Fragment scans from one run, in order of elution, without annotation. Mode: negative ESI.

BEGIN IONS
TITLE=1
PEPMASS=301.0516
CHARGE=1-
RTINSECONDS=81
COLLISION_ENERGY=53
61.988 91
62.040 46
68.996 999
71.050 244
91.990 62
97.956 54
112.987 164
117.057 428
END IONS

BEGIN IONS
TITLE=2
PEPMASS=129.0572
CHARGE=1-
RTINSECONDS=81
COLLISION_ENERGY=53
50.395 887
56.039 856
59.298 790
62.808 880
102.434 999
117.010 965
END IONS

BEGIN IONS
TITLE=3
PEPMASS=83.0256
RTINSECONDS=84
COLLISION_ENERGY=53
54.670 62
61.370 81
83.026 999
END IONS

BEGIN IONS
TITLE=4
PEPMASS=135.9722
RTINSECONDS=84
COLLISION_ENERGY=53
80.966 212
91.990 164
102.121 125
135.973 999
END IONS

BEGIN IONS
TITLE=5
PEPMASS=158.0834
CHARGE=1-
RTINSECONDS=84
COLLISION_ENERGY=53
53.468 51
68.574 50
71.157 50
74.025 999
76.649 59
91.992 211
100.626 59
113.428 57
117.253 66
140.472 68
158.084 210
END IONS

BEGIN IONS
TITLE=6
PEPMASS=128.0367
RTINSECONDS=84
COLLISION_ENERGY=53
57.976 464
70.984 203
73.012 172
91.992 117
101.008 278
111.875 99
128.037 999
END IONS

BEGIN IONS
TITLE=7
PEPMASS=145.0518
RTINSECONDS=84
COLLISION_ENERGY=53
57.035 63
59.014 30
73.060 32
83.051 36
87.009 148
99.927 999
100.935 213
115.922 626
116.930 70
END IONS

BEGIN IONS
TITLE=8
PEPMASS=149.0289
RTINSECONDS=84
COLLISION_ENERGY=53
67.570 534
71.769 527
91.991 999
97.605 561
103.041 745
105.589 650
120.447 745
126.443 656
149.029 754
END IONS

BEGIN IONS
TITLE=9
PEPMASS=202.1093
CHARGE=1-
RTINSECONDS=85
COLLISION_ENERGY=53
91.993 200
94.889 127
98.862 165
105.853 141
130.089 192
202.109 999
END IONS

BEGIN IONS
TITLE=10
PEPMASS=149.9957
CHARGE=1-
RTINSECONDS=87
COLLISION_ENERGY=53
59.858 137
96.481 141
106.006 354
148.180 144
149.996 999
END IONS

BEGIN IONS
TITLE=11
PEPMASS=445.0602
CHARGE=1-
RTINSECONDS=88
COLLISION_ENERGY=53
51.947 123
91.989 192
91.994 203
92.985 999
158.179 153
177.072 189
222.027 698
322.703 162
END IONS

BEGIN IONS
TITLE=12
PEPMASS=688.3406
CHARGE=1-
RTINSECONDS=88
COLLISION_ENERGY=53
79.958 198
96.961 999
465.304 98
END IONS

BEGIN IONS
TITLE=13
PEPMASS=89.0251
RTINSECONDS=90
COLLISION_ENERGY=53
70.095 6
71.014 37
87.009 20
89.025 999
END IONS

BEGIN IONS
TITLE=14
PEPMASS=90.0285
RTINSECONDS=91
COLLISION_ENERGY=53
63.058 5
72.017 27
88.013 21
90.029 999
END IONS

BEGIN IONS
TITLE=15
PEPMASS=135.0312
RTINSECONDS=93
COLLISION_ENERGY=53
89.025 999
END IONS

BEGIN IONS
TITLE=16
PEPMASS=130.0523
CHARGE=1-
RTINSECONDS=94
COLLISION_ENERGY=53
58.030 58
88.041 999
130.052 93
END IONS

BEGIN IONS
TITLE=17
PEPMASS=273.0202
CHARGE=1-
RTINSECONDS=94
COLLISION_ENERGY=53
68.996 999
89.025 303
112.987 230
182.990 39
END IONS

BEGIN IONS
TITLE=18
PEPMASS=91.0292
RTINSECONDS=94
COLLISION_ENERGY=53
51.375 40
52.036 37
58.694 43
73.886 52
91.029 999
END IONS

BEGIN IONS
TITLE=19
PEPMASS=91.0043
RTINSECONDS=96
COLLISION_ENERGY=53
91.029 999
END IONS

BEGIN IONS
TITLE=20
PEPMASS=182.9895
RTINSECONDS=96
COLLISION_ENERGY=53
68.996 999
112.987 256
END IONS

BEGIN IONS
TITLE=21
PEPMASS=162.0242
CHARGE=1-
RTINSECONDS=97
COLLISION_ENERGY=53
51.189 363
57.035 591
63.475 375
84.046 999
87.997 454
94.153 418
97.806 458
141.408 511
END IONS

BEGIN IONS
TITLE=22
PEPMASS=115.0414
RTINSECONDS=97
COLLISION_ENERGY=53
61.886 354
68.996 304
101.050 312
115.041 999
END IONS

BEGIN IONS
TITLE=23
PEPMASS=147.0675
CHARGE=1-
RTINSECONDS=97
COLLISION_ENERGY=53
59.014 999
80.913 137
91.992 666
122.128 150
END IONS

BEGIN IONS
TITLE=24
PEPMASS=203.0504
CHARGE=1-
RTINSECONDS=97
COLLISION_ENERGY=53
74.025 999
91.989 164
91.994 86
157.064 108
END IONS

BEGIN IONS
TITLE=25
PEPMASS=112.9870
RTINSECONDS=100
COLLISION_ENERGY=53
68.996 999
112.987 31
END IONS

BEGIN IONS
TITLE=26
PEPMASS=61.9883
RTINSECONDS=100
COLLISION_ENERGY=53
61.988 999
END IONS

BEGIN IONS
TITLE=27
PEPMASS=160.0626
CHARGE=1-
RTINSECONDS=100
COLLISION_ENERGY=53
71.987 150
82.966 122
88.041 999
91.993 229
116.074 212
117.885 134
145.094 130
160.063 784
END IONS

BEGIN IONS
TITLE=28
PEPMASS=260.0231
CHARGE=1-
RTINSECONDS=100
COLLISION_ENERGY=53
79.958 737
82.114 57
83.955 66
91.992 156
93.974 102
120.048 62
123.035 198
136.043 69
137.050 232
138.058 670
180.068 999
186.898 70
260.024 221
END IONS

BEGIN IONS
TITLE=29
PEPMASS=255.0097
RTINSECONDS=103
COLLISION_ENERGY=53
88.041 247
89.025 999
91.991 889
111.872 198
END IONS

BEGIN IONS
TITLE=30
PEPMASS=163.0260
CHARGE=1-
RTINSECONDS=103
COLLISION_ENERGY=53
51.272 345
64.537 420
87.168 375
91.990 999
119.036 403
155.291 463
155.883 419
END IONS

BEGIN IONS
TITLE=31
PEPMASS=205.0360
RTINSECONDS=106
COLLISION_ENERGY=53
59.014 999
68.998 374
71.014 869
93.036 525
144.977 396
196.179 467
201.819 411
END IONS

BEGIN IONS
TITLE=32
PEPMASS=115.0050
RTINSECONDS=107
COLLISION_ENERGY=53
71.014 999
115.005 108
END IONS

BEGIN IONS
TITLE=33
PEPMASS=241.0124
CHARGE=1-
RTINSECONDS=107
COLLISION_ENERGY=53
85.063 704
91.989 999
91.994 989
199.031 700
238.881 838
END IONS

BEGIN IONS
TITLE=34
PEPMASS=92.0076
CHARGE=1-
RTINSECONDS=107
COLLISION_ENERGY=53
56.406 714
66.990 744
68.690 840
73.549 997
84.493 820
85.867 911
88.822 999
END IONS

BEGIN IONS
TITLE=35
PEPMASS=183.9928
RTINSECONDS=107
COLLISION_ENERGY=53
68.996 999
69.999 491
83.070 60
91.992 115
112.987 87
113.991 206
END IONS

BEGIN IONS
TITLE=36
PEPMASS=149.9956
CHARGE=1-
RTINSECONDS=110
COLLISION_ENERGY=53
81.024 298
91.991 274
106.006 567
149.996 999
END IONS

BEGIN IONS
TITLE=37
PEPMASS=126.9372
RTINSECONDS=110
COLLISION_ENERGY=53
76.089 87
81.018 86
82.947 999
87.028 97
91.991 135
END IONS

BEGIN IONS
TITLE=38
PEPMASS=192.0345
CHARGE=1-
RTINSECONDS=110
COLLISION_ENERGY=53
61.080 239
71.014 197
91.989 253
92.999 282
114.057 999
END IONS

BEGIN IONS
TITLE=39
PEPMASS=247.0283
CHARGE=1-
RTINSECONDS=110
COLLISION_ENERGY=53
79.958 546
80.966 76
91.021 55
122.039 629
167.073 999
247.030 317
END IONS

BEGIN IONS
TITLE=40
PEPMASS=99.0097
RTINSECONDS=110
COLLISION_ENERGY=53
69.974 290
71.014 999
91.987 553
91.994 935
END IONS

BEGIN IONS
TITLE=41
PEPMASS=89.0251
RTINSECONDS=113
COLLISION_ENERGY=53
57.963 6
71.014 33
87.009 24
89.025 999
END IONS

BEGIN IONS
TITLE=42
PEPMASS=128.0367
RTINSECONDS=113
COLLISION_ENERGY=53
54.283 144
75.405 175
80.018 188
80.465 150
96.334 192
112.119 191
128.037 999
END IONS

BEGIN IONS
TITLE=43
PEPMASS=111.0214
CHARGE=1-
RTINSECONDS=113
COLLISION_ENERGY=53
68.014 16
79.958 10
100.897 10
111.021 999
END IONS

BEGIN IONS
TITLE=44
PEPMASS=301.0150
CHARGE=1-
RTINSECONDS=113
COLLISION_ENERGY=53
68.996 155
73.030 999
91.990 35
99.010 70
117.021 477
END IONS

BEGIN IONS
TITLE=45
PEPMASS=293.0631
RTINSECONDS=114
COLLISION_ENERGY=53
79.958 999
80.966 114
91.989 31
93.974 65
124.009 239
135.047 40
149.062 72
293.063 106
END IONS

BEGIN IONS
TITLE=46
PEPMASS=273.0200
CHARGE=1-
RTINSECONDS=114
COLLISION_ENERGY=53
55.087 48
55.969 46
58.030 191
68.996 146
79.958 275
82.019 51
85.087 49
91.988 72
91.993 92
95.051 105
122.039 197
123.047 727
167.927 59
194.083 999
END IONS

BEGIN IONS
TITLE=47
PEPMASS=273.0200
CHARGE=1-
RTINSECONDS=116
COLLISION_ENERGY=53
68.996 999
89.025 254
112.987 192
END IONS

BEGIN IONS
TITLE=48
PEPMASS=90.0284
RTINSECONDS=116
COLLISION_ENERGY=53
90.029 999
END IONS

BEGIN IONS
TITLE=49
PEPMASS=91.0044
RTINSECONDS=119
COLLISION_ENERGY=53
52.780 841
54.729 999
64.901 849
76.525 916
77.973 887
END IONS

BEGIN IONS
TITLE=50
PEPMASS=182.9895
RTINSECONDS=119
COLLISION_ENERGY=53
68.996 999
112.987 254
END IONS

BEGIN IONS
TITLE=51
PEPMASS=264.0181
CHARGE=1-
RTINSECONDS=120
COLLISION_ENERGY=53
57.976 999
END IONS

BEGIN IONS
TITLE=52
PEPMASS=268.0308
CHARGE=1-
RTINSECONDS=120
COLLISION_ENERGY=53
61.988 999
END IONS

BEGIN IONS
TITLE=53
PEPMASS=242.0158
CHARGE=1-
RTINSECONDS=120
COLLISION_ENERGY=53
57.976 999
112.989 319
113.993 320
144.004 323
END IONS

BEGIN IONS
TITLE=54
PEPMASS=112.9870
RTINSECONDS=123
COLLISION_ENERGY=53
68.996 999
112.988 38
END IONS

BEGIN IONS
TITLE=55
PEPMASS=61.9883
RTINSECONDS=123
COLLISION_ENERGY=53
61.988 999
END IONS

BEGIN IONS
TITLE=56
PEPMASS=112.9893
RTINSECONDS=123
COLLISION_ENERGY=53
68.996 999
72.993 37
112.988 42
END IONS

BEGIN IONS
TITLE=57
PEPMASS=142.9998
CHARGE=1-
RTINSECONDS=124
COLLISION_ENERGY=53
50.905 265
58.933 255
59.014 615
71.014 999
72.993 319
87.009 688
91.990 399
97.109 293
99.010 299
99.927 416
115.005 419
115.923 434
127.006 432
END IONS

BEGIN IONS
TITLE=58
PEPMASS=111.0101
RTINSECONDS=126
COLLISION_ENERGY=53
55.019 211
83.014 999
91.994 193
111.010 284
END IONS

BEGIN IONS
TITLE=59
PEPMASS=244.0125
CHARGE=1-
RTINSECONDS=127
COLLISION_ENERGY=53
58.039 554
66.079 622
91.990 819
99.927 999
173.127 766
193.834 828
END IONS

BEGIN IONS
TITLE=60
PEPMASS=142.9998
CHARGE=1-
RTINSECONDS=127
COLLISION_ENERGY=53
51.034 382
52.999 329
54.007 334
91.991 999
125.993 484
END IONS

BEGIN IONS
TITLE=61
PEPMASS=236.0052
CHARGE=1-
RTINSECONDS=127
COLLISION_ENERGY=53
61.988 999
80.966 76
84.072 47
206.846 58
END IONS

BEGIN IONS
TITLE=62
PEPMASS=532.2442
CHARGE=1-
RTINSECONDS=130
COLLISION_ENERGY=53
83.904 122
87.057 536
87.936 126
91.990 960
96.961 265
140.085 270
158.094 181
182.094 239
212.142 154
274.159 153
277.833 151
487.936 140
532.242 999
END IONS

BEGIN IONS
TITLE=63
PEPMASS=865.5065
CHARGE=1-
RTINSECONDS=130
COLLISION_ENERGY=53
78.959 985
79.050 52
91.991 121
96.970 54
170.818 52
398.067 60
666.992 62
780.298 71
865.507 999
END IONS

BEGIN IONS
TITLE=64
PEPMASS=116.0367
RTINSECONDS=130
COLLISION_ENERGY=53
50.939 104
58.893 111
74.025 999
91.991 450
END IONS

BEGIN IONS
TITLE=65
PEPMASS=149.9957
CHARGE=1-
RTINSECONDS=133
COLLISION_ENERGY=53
61.905 279
79.899 299
91.989 370
91.993 746
106.006 629
149.996 999
END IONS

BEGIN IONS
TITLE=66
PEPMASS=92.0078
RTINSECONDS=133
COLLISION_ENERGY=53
53.930 831
56.820 762
89.536 999
END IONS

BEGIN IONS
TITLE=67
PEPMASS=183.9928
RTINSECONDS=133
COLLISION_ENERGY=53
58.069 47
68.996 999
69.999 393
84.993 45
87.012 53
91.990 61
112.987 69
113.990 182
END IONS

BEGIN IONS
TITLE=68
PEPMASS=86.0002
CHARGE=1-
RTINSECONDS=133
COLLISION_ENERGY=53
51.906 75
54.172 80
54.652 58
62.235 64
62.900 66
79.308 67
86.000 999
END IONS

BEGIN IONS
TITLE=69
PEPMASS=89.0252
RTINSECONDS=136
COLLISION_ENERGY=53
71.014 29
82.939 5
87.010 23
89.025 999
END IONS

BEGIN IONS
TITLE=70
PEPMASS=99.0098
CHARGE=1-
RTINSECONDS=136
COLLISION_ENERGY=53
71.014 999
73.105 150
78.088 140
91.989 197
END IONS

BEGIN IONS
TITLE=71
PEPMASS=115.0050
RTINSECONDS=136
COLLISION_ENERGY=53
57.418 181
71.014 690
115.005 999
END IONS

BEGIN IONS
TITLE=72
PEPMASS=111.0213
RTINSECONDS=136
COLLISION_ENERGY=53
55.019 104
83.014 195
91.990 156
104.038 70
111.021 999
END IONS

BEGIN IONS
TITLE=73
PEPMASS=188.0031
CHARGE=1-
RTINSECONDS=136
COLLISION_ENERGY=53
79.958 832
91.987 59
91.994 107
107.039 307
108.047 999
188.003 161
END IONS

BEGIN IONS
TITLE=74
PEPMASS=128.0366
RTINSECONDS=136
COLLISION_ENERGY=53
57.976 170
83.067 173
91.988 508
91.995 476
128.037 999
END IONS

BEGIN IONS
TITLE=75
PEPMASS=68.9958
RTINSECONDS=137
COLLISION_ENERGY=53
56.607 999
END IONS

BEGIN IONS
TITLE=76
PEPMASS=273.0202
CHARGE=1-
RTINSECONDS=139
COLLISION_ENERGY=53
68.996 999
83.082 40
89.025 242
112.987 147
224.992 42
END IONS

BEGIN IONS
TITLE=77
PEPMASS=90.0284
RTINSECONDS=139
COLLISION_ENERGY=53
51.131 51
63.462 53
77.685 61
79.277 54
90.029 999
END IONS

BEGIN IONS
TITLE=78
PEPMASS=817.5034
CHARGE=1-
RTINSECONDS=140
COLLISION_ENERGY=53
59.014 76
78.959 999
91.991 32
152.997 44
198.070 37
279.234 189
478.009 34
780.383 43
817.507 843
END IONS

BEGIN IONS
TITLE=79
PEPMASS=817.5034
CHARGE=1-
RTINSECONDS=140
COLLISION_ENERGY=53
59.014 51
78.959 999
90.950 66
91.992 77
183.003 56
277.051 59
279.233 158
280.235 92
575.533 61
END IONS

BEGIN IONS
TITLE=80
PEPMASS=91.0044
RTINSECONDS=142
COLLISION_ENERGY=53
50.028 805
50.968 825
52.073 955
53.022 785
54.075 759
56.058 849
61.091 783
74.887 827
79.953 999
END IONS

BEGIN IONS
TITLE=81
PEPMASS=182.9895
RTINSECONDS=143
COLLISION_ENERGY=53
68.996 999
112.987 231
END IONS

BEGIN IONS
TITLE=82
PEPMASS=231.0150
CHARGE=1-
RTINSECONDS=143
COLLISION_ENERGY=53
71.014 120
72.017 56
79.958 332
80.966 999
115.005 108
116.008 117
END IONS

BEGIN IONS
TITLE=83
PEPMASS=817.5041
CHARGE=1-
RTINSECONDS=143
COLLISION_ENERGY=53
59.014 64
78.959 999
91.062 53
91.990 103
152.998 70
195.115 63
276.868 50
279.234 74
281.249 166
300.009 44
329.101 54
459.499 50
747.686 54
END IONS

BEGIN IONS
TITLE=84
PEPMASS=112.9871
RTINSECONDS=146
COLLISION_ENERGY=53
68.996 999
112.987 35
END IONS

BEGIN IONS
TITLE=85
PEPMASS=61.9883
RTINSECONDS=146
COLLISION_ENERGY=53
61.988 999
END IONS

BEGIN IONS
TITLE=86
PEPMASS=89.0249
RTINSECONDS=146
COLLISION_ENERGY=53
71.014 27
87.009 26
89.025 999
END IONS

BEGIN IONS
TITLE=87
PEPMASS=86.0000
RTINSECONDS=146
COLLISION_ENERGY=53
86.000 999
END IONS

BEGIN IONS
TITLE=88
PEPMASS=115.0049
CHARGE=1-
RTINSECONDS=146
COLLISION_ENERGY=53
73.030 999
99.010 88
END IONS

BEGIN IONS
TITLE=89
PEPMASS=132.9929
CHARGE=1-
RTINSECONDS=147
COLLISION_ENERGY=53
68.996 999
91.991 198
107.910 127
112.987 145
END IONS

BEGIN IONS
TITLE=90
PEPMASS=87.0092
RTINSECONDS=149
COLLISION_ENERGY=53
54.925 364
61.739 307
77.269 313
87.010 999
END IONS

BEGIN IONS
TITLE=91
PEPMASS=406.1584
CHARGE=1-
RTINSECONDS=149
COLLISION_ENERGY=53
61.988 999
87.057 130
88.041 216
91.993 154
96.872 39
115.089 69
186.126 51
231.180 40
343.164 166
END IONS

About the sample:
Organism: Mus musculus
Mass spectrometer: Thermo Q Exactive Orbitrap
This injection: treatment: vehicle (saline); material: duodenum intestinal content; time: 4 h after injection; sample source: Intestinal content; treatment group: Vehicle; chromatography: HILIC; Merck SeQuant ZIC-HILIC (150 x 2.1 mm, 5 µm)
Dataset: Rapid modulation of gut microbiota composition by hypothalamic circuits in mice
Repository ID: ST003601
